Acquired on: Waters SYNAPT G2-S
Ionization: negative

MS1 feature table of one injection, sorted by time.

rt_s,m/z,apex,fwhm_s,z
147,212.093,3.7e3,6,-
147,259.028,3.2e3,5,-
147,480.004,2.9e3,8,-
147,463.087,1.4e3,4,-
147,252.088,1.3e3,10,-
147,621.111,1.2e3,8,-
147,231.123,1.1e3,5,-
147,206.082,7.0e2,4,-
147,229.108,6.1e2,10,-
147,150.055,3.9e2,10,-
147,364.047,3.9e2,7,-
147,681.128,3.6e2,4,-
147,232.976,3.3e2,12,-
148,333.155,3.1e3,4,-
148,483.097,2.6e3,12,1
148,276.090,2.5e3,5,-
148,271.166,1.5e3,3,-
148,431.190,1.5e3,3,-
148,403.125,1.4e3,4,-
148,214.108,1.3e3,5,-
148,391.160,1.3e3,9,-
148,229.017,8.2e2,17,-
148,188.039,7.0e2,4,-
148,185.082,6.2e2,5,-
148,281.097,6.0e2,7,-
148,204.069,4.8e2,4,-
148,838.149,4.0e2,7,-
148,637.106,3.8e2,37,-
149,243.123,4.9e3,3,-
149,336.072,4.5e3,4,-
149,625.141,2.9e3,18,-
149,239.996,2.9e3,9,-
149,160.040,2.6e3,14,1
149,242.103,2.0e3,5,-
149,537.197,1.8e3,4,-
149,279.017,1.7e3,4,-
149,228.123,1.6e3,5,-
149,389.145,1.2e3,5,-
149,302.034,8.7e2,13,-
149,211.097,8.6e2,9,-
149,512.086,8.1e2,4,-
149,429.213,8.1e2,4,-
149,377.144,6.0e2,4,-
149,311.074,4.9e2,8,-
149,408.091,3.8e2,9,-
149,357.072,3.5e2,7,-
149,750.205,3.4e2,5,-
149,101.024,2.7e2,14,-
150,157.087,4.5e3,4,-
150,240.123,3.3e3,4,-
150,453.080,8.5e2,4,-
150,513.106,8.2e2,10,-
150,354.037,6.8e2,15,-
150,323.026,6.7e2,5,-
150,277.017,5.3e2,7,-
150,405.140,4.9e2,6,-
150,803.293,3.1e2,22,-
150,257.103,3.1e2,14,-
151,239.092,5.1e3,4,-
151,131.071,5.1e3,3,-
151,121.029,3.7e3,5,-
151,229.144,3.2e3,3,-
151,677.118,3.1e3,4,-
151,456.157,2.7e3,4,-
151,244.119,2.5e3,4,-
151,308.117,2.5e3,7,1
151,666.090,2.3e3,4,-
151,158.082,1.6e3,5,-
151,144.045,1.1e3,5,-
151,131.035,8.7e2,4,-
151,671.196,8.7e2,5,-
151,699.099,8.2e2,4,-
151,147.044,7.7e2,3,-
151,443.193,4.5e2,15,-
151,459.185,4.3e2,15,-
151,357.155,4.3e2,5,-
152,143.071,3.3e3,3,-
152,371.134,2.4e3,4,-
152,427.069,2.2e3,12,1
152,260.060,1.7e3,4,-
152,351.069,1.5e3,4,-
152,134.037,1.1e3,10,-
152,155.107,1.1e3,5,-
152,127.076,1.1e3,4,-
152,626.145,9.8e2,17,-
152,318.101,9.1e2,7,-
152,235.118,9.0e2,4,-
152,401.146,8.7e2,14,-
152,833.289,8.4e2,4,-
152,511.054,7.2e2,13,1
152,345.039,5.9e2,16,-
152,537.159,5.8e2,5,-
152,149.060,4.6e2,15,-
152,320.115,4.3e2,15,-
152,291.017,4.2e2,10,-
152,364.016,4.0e2,33,-
152,133.029,3.6e2,8,-
152,283.118,2.8e2,8,-
153,289.038,2.2e3,18,-
153,208.061,1.6e3,4,-
